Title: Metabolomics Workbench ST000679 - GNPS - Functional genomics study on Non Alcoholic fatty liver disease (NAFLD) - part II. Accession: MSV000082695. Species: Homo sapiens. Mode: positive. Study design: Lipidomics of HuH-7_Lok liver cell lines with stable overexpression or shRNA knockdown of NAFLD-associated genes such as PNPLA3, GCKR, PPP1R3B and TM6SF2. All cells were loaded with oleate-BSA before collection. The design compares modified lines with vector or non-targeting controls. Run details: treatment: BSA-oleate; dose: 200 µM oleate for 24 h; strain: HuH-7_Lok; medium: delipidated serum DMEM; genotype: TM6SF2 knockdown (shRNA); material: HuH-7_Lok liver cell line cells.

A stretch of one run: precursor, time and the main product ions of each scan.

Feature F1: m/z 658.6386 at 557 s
m/z (Th) | intensity
:-: | :-:
360.3514 | 173
640.6296 | 1000
658.6450 | 286

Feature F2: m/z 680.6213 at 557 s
m/z (Th) | intensity
:-: | :-:
264.2703 | 8
265.2731 | 13
292.2997 | 10
293.3037 | 17
294.3062 | 7
495.2654 | 20
551.3287 | 22
607.3902 | 32
644.6631 | 15
661.6681 | 6
662.6721 | 167
663.4519 | 108
678.4529 | 7
680.6213 | 1000

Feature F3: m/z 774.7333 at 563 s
m/z (Th) | intensity
:-: | :-:
184.0733 | 24
236.2350 | 30
264.2682 | 80
284.2919 | 26
474.4665 | 32
502.4998 | 63
504.5097 | 32
505.4243 | 62
507.4465 | 20
518.4933 | 20
519.4382 | 30
522.5234 | 491
540.5364 | 81
545.4564 | 20
739.6533 | 43
756.7206 | 678
757.6617 | 43
774.7253 | 1000

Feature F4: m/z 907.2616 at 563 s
m/z (Th) | intensity
:-: | :-:
59.0629 | 24
221.0857 | 29
281.0486 | 29
341.0169 | 37
355.0720 | 72
356.0734 | 55
429.0904 | 94
430.0873 | 96
589.5185 | 104
590.5258 | 46
603.5374 | 66
604.5374 | 48
606.5303 | 21
871.7707 | 60
872.7752 | 57
889.7948 | 36
895.7442 | 22
907.2609 | 1000

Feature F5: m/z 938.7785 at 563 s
m/z (Th) | intensity
:-: | :-:
309.2207 | 13
339.2892 | 16
575.4989 | 19
577.5137 | 148
591.4957 | 14
593.5147 | 20
601.5236 | 28
603.5358 | 49
615.5001 | 23
621.4846 | 31
625.5128 | 13
627.5359 | 29
639.4975 | 27
647.4976 | 10
665.5117 | 10
903.7452 | 286
921.7502 | 45
938.7693 | 1000

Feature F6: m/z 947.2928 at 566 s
m/z (Th) | intensity
:-: | :-:
59.0616 | 58
601.5121 | 40
603.5319 | 34
605.5345 | 31
631.5623 | 27
665.5065 | 24
911.7845 | 35
912.5532 | 34
912.7735 | 28
947.2884 | 1000

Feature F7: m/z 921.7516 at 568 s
m/z (Th) | intensity
:-: | :-:
577.5046 | 5
578.5212 | 5
601.5255 | 5
602.5210 | 19
603.5317 | 81
604.5383 | 127
605.5350 | 17
606.5452 | 13
621.5386 | 5
622.5440 | 13
639.4951 | 7
868.7693 | 6
885.7756 | 6
886.7874 | 122
904.7962 | 53
921.7604 | 1000

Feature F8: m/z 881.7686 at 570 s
m/z (Th) | intensity
:-: | :-:
563.5015 | 130
564.5067 | 248
566.5202 | 26
575.5051 | 42
576.5065 | 84
577.5195 | 95
578.5208 | 177
580.5217 | 20
581.5088 | 18
589.5170 | 46
590.5226 | 99
591.5323 | 94
592.5378 | 184
599.5035 | 21
604.5355 | 27
846.7632 | 158
864.7713 | 132
881.7713 | 1000

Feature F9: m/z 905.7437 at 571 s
m/z (Th) | intensity
:-: | :-:
59.0628 | 134
575.5018 | 153
576.5051 | 297
578.5189 | 78
589.5189 | 63
590.5222 | 104
591.5318 | 69
592.5360 | 143
603.5302 | 268
604.5376 | 517
605.5122 | 598
606.5162 | 1000
618.5234 | 77
633.5420 | 104
634.5454 | 248
870.7587 | 291
887.8002 | 54
888.7711 | 146

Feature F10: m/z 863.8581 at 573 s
m/z (Th) | intensity
:-: | :-:
88.1130 | 101
197.0813 | 54
549.4882 | 51
550.4926 | 79
563.4854 | 139
564.4720 | 150
565.4810 | 55
575.5035 | 69
576.5146 | 55
577.5186 | 84
578.5220 | 95
590.4836 | 52
591.5302 | 164
603.5372 | 110
604.5359 | 324
776.7548 | 53
846.7374 | 55
863.8540 | 1000

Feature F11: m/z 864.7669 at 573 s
m/z (Th) | intensity
:-: | :-:
196.0954 | 18
519.4412 | 114
547.4704 | 25
549.4874 | 126
551.5024 | 57
563.4668 | 65
565.4822 | 822
575.5025 | 20
577.5186 | 668
591.4984 | 643
593.5132 | 70
601.5212 | 20
605.5480 | 32
619.5295 | 46
621.4860 | 31
829.7301 | 35
847.7383 | 135
864.7578 | 1000

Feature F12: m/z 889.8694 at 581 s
m/z (Th) | intensity
:-: | :-:
88.1117 | 133
549.4893 | 125
550.4883 | 197
575.5014 | 145
576.5054 | 254
577.5170 | 193
578.5192 | 335
589.4780 | 170
590.4803 | 304
591.4999 | 128
603.5302 | 321
604.5345 | 587
605.5432 | 124
606.5402 | 117
616.5004 | 107
630.5573 | 104
872.7463 | 328
889.8666 | 1000
